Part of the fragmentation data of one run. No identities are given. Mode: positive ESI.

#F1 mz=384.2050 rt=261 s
# Tall [> 40 %]
384.2034
# Medium [10–40 %]
382.1993
# Short [≤ 10 %]
381.7004

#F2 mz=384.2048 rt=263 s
# Tall [> 40 %]
384.2050
# Medium [10–40 %]
382.2191

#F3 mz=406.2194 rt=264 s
# Tall [> 40 %]
406.2181
# Short [≤ 10 %]
133.0862 144.0763 174.0710 177.1137 189.0424 233.0672 251.0765 403.2080 403.7122 404.2068

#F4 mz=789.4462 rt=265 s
# Tall [> 40 %]
789.4474

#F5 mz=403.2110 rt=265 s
# Tall [> 40 %]
133.0858 403.2095
# Medium [10–40 %]
144.0768 177.1156 183.0764 189.0457 196.0856 207.0556 218.0957 221.1360 233.0691 240.1118 249.1190 262.1237 277.0957 315.1566 359.1816 365.1475 381.1911

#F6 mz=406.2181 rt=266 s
# Tall [> 40 %]
406.2182
# Medium [10–40 %]
177.1131
# Short [≤ 10 %]
133.0845 233.0675 404.2202

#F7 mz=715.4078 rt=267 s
# Tall [> 40 %]
715.4088

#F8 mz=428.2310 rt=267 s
# Tall [> 40 %]
428.2299
# Short [≤ 10 %]
133.0855 144.0759 175.0575 177.1099 178.1162 189.0432 199.0981 221.1377 261.1279 287.1457 419.2287 425.2223 425.7199 426.2310 426.7216

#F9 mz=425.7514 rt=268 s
# Tall [> 40 %]
133.0861 144.0754 177.1111 218.0965 233.0694 321.1221 403.2081
# Medium [10–40 %]
152.0567 189.0424 196.0850 199.0954 207.0544 221.1368 227.1026 240.1087 249.1145 251.0788 259.0816 277.0978 305.1522 347.1633 365.1530

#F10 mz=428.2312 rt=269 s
# Tall [> 40 %]
428.2306
# Short [≤ 10 %]
144.0792 177.1098 189.0450 221.1325 233.0733 403.2103 425.2286 426.7311

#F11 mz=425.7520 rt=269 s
# Tall [> 40 %]
133.0845 177.1133 189.0384 196.0849 205.0889 233.0704 251.0849 284.1363 403.2067 403.7046 406.2232

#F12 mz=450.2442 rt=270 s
# Tall [> 40 %]
450.2450
# Short [≤ 10 %]
133.0840 144.0754 166.0887 177.1125 196.0854 233.0707 240.1129 447.2372 447.7358

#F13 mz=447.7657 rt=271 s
# Tall [> 40 %]
133.0850 177.1117 233.0691 277.0964 365.1532
# Medium [10–40 %]
131.0706 144.0755 174.0754 196.0823 207.0546 221.1370 227.1012 251.0767 265.1603 293.1449 305.1566 425.2261

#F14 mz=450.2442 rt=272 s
# Tall [> 40 %]
450.2426
# Short [≤ 10 %]
133.0838 144.0763 177.1129 196.0837 277.0975 447.2315 447.7321

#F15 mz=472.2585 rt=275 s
# Tall [> 40 %]
472.2565
# Short [≤ 10 %]
133.0843 144.0754 177.1135 469.2485 469.7529 470.2471 470.7529

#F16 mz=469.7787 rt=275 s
# Tall [> 40 %]
133.0886 144.0775 166.0939 177.1105 196.0821 233.0704 240.1140 243.1226 277.0955 321.1204

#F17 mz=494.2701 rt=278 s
# Tall [> 40 %]
494.2711
# Medium [10–40 %]
133.0857
# Short [≤ 10 %]
144.0751 177.1122 202.1049 491.2578 491.7639 492.2807

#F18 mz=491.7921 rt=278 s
# Tall [> 40 %]
133.0879 144.0769 166.0880 177.1121

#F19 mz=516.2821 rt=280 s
# Tall [> 40 %]
516.2830
# Short [≤ 10 %]
133.0835 144.0767 166.0915 177.1098 221.1402 513.2648 513.7751

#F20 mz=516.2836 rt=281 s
# Tall [> 40 %]
516.2812
# Medium [10–40 %]
144.0765
# Short [≤ 10 %]
133.0833 166.0867 188.1035

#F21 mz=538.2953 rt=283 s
# Tall [> 40 %]
538.2959
# Medium [10–40 %]
133.0851
# Short [≤ 10 %]
144.0759 166.0871 177.1086 535.2861 535.7855

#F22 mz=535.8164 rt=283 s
# Tall [> 40 %]
133.0836 144.0754 166.0892
# Medium [10–40 %]
221.1380

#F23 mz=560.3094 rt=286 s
# Tall [> 40 %]
560.3109
# Medium [10–40 %]
144.0734
# Short [≤ 10 %]
133.0847 166.0841 177.1115 221.1410 557.3008 557.8040

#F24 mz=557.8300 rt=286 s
# Tall [> 40 %]
133.0839 166.0907 177.1141 221.1390
# Medium [10–40 %]
144.0764

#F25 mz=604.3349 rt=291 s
# Tall [> 40 %]
604.3340
# Short [≤ 10 %]
133.0835 144.0772 166.0900 177.1132 188.1042 601.3181

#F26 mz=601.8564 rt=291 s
# Tall [> 40 %]
133.0857 144.0770 177.1115 221.1358 579.8107

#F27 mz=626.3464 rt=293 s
# Tall [> 40 %]
626.3499
# Short [≤ 10 %]
133.0856 144.0750 166.0889 177.1145 221.1363 624.3051

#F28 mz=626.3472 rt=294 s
# Tall [> 40 %]
626.3479
# Medium [10–40 %]
133.0860
# Short [≤ 10 %]
144.0759 166.0877 177.1120 210.1198 623.8448

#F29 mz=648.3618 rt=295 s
# Tall [> 40 %]
648.3587
# Short [≤ 10 %]
133.0837 144.0751 166.0873 177.1109 188.1039 645.3654

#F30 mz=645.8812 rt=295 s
# Tall [> 40 %]
133.0850 144.0748 166.0865 177.1135 221.1389

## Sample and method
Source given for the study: Homo sapiens
Instrument: maXis
Run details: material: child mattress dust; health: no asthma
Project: Mattress Dust
